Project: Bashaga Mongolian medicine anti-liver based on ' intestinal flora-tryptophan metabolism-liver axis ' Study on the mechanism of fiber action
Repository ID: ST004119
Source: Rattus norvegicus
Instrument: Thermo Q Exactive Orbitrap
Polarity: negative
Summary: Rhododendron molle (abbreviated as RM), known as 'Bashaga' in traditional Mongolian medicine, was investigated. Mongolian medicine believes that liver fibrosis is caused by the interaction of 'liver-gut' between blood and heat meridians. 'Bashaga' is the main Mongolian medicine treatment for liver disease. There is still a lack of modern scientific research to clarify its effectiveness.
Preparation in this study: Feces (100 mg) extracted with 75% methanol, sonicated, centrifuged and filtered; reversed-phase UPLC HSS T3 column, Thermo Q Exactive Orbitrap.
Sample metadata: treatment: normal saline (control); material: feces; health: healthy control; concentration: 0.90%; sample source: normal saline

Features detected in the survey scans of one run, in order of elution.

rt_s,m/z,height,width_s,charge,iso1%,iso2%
284,229.180,2.6e4,28,-,-,-
284,209.066,1.9e4,18,-,-,-
286,291.124,3.4e5,13,-,-,-
286,501.323,2.6e5,11,1,43,-
286,720.357,1.8e5,9,1,25,-
286,471.276,8.7e4,11,-,-,-
286,509.348,4.8e4,87,-,-,-
286,463.270,2.6e4,55,-,-,-
286,513.288,2.5e4,15,-,-,-
286,113.023,2.3e4,63,-,-,-
286,423.238,2.0e4,11,-,-,-
286,344.865,1.9e4,13,-,-,-
288,551.269,3.6e5,11,1,32,-
288,579.264,2.1e5,7,-,-,-
288,327.181,1.5e5,9,-,-,-
288,225.055,1.2e5,11,-,-,-
288,467.250,1.0e5,9,-,-,-
288,396.216,8.5e4,9,-,-,-
288,471.243,7.2e4,20,-,-,-
288,287.747,6.2e4,55,-,-,-
288,498.250,5.9e4,11,-,-,-
288,385.238,5.6e4,11,-,-,-
288,611.345,5.4e4,20,-,-,-
288,289.744,5.1e4,50,-,-,-
288,397.221,4.7e4,9,-,-,-
288,448.316,3.6e4,39,-,-,-
288,511.273,3.5e4,42,-,-,-
288,339.218,3.5e4,31,-,-,-
288,478.326,3.3e4,46,-,-,-
288,322.851,3.0e4,37,-,-,-
288,383.244,2.8e4,24,-,-,-
288,215.868,2.4e4,17,-,-,-
288,218.868,2.3e4,26,-,-,-
288,138.019,2.3e4,39,-,-,-
288,420.841,2.3e4,26,-,-,-
288,123.893,2.2e4,18,-,-,-
291,213.916,3.5e5,55,-,-,-
291,313.239,2.5e5,9,-,-,-
291,267.128,2.3e5,9,-,-,-
291,381.960,2.2e5,7,-,-,-
291,383.957,1.8e5,7,-,-,-
291,497.349,1.2e5,11,1,26,-
291,221.118,1.2e5,7,-,-,-
291,167.143,8.5e4,11,-,-,-
291,357.265,8.1e4,17,-,-,-
291,553.320,7.1e4,11,-,-,-
291,227.128,5.9e4,9,-,-,-
291,526.321,5.9e4,9,-,-,-
291,315.109,5.6e4,17,-,-,-
291,711.495,5.4e4,7,-,-,-
291,408.052,4.5e4,11,-,-,-
291,529.338,3.3e4,26,-,-,-
291,220.834,2.1e4,26,-,-,-
291,188.912,2.0e4,39,-,-,-
291,241.911,1.9e4,26,-,-,-
293,467.313,9.6e4,7,-,-,-
293,387.254,9.3e4,11,-,-,-
293,433.260,7.5e4,17,-,-,-
293,485.307,5.5e4,11,-,-,-
293,469.227,4.9e4,13,-,-,-
293,234.158,2.4e4,37,-,-,-
293,184.902,2.3e4,39,-,-,-
295,324.846,1.9e5,35,-,-,-
295,357.174,1.6e5,11,1,24,-
295,774.444,7.7e4,13,1,51,-
295,435.275,7.4e4,15,-,-,-
295,297.827,7.4e4,35,-,-,-
295,554.719,6.4e4,50,-,-,-
295,498.784,5.5e4,31,-,-,-
295,280.869,3.3e4,61,-,-,-
295,222.913,3.2e4,24,-,-,-
295,100.952,2.8e4,42,-,-,-
295,303.164,2.6e4,13,-,-,-
295,299.824,1.8e4,17,-,-,-
297,487.307,2.9e5,11,1,30,-
297,475.307,1.7e5,13,1,36,-
297,591.319,1.5e5,11,1,33,-
297,149.912,1.5e5,46,-,-,-
297,509.312,1.3e5,13,1,24,-
297,389.270,1.2e5,11,-,-,-
297,651.411,1.1e5,9,-,-,-
297,285.126,8.0e4,11,-,-,-
297,656.330,7.2e4,7,-,-,-
297,242.900,5.6e4,59,-,-,-
297,495.296,5.0e4,11,-,-,-
297,163.062,3.8e4,24,-,-,-
297,483.333,3.7e4,17,-,-,-
297,541.316,3.0e4,9,-,-,-
297,306.869,3.0e4,22,-,-,-
299,501.322,3.9e5,11,1,30,-
299,207.102,3.5e5,9,-,-,-
299,498.290,3.3e5,9,1,31,-
299,515.302,2.2e5,9,-,-,-
299,359.244,1.3e5,15,-,-,-
299,251.092,1.3e5,11,-,-,-
299,243.160,1.1e5,9,-,-,-
299,501.286,9.1e4,11,-,-,-
299,193.910,8.3e4,50,-,-,-
299,383.223,7.7e4,13,-,-,-
299,179.107,7.5e4,9,-,-,-
